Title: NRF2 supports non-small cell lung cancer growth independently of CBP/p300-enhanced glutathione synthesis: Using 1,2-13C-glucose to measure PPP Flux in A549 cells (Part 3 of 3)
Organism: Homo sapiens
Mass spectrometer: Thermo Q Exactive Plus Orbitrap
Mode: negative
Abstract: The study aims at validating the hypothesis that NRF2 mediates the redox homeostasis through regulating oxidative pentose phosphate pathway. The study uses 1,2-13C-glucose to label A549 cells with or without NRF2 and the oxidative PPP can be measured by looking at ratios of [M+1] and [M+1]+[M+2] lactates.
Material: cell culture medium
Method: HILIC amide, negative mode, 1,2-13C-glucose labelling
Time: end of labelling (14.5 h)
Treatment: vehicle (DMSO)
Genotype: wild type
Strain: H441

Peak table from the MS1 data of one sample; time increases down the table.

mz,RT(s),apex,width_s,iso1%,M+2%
93.019,8,2.8e5,1,-,-
147.946,8,2.7e5,1,-,-
124.003,8,2.5e5,2,-,-
173.956,8,2.5e5,2,-,-
109.014,8,2.4e5,1,-,-
138.030,8,2.4e5,1,-,-
212.834,8,2.2e5,1,-,-
127.003,8,2.2e5,1,-,-
214.832,8,2.1e5,1,-,-
102.018,8,2.1e5,1,-,-
97.028,8,2.1e5,1,-,-
139.937,8,2.0e5,1,-,-
82.040,8,2.0e5,3,-,-
95.013,8,1.9e5,2,-,-
128.009,8,1.7e5,2,-,-
89.940,8,1.4e5,1,-,-
96.959,8,1.2e5,1,-,-
127.025,8,1.1e5,2,-,-
163.025,8,9.5e4,2,-,-
149.008,8,8.5e4,2,-,-
161.913,9,1.1e6,1,-,-
121.028,9,8.2e5,6,-,-
135.894,9,8.0e5,1,-,-
146.907,9,6.2e5,1,-,-
137.023,9,5.8e5,1,-,-
114.019,9,5.3e5,1,-,-
125.899,9,4.9e5,1,-,-
127.998,9,3.8e5,1,-,-
140.009,9,3.8e5,1,-,-
155.009,9,3.8e5,1,-,-
74.024,9,3.4e5,1,-,-
87.019,9,3.4e5,2,-,-
101.023,9,3.3e5,5,-,-
148.906,9,3.2e5,1,-,-
213.055,9,3.0e5,1,-,-
97.039,9,3.0e5,2,-,-
137.009,9,2.7e5,1,-,-
112.039,9,2.7e5,3,-,-
130.013,9,2.7e5,1,-,-
129.018,9,2.5e5,1,-,-
130.997,9,2.5e5,2,-,-
99.924,9,2.4e5,1,-,-
139.014,9,2.4e5,2,-,-
142.025,9,2.4e5,1,-,-
132.899,9,2.4e5,1,-,-
142.014,9,2.4e5,1,-,-
101.034,9,2.3e5,2,-,-
153.030,9,2.3e5,1,-,-
152.009,9,2.3e5,1,-,-
172.024,9,2.2e5,1,-,-
249.844,9,2.2e5,1,-,-
127.896,9,2.1e5,1,-,-
154.014,9,2.1e5,1,-,-
128.034,9,2.1e5,8,-,-
88.987,9,2.0e5,1,-,-
116.034,9,2.0e5,1,-,-
141.029,9,2.0e5,1,-,-
139.998,9,2.0e5,1,-,-
154.025,9,2.0e5,1,-,-
115.998,9,1.9e5,1,-,-
305.082,9,1.9e5,1,-,-
229.050,9,1.8e5,1,-,-
129.029,9,1.8e5,1,-,-
156.029,9,1.6e5,1,-,-
184.937,9,1.6e5,1,-,-
158.008,9,1.6e5,1,-,-
155.993,9,1.5e5,1,-,-
151.025,9,1.5e5,2,-,-
247.844,9,1.4e5,2,-,-
162.913,9,1.3e5,1,-,-
157.013,9,1.3e5,1,-,-
169.086,9,1.3e5,3,-,-
149.944,9,1.2e5,2,-,-
170.009,9,1.1e5,1,-,-
133.013,9,1.1e5,2,-,-
182.009,9,1.1e5,2,-,-
130.050,9,1.1e5,1,-,-
166.014,9,1.1e5,1,-,-
103.039,9,1.0e5,2,-,-
166.025,9,1.0e5,3,-,-
108.044,9,1.0e5,2,-,-
167.009,9,1.0e5,1,-,-
152.034,9,8.9e4,2,-,-
181.025,9,8.0e4,2,-,-
117.927,9,1.5e6,1,-,-
134.046,9,1.1e6,18,8,-
103.002,9,8.0e5,2,-,-
560.876,9,6.5e5,2,-,-
117.018,9,4.4e5,2,-,-
377.912,9,3.6e5,1,-,-
248.849,9,3.3e5,2,-,-
201.025,9,2.1e5,3,-,-
127.075,9,1.9e5,12,-,-
145.050,9,1.6e5,2,-,-
155.070,9,1.2e5,9,-,-
248.952,9,1.2e5,4,-,-
140.034,9,1.1e5,2,-,-
127.050,9,1.0e5,6,-,-
119.034,9,1.4e6,2,-,-
158.938,9,1.3e6,97,-,-
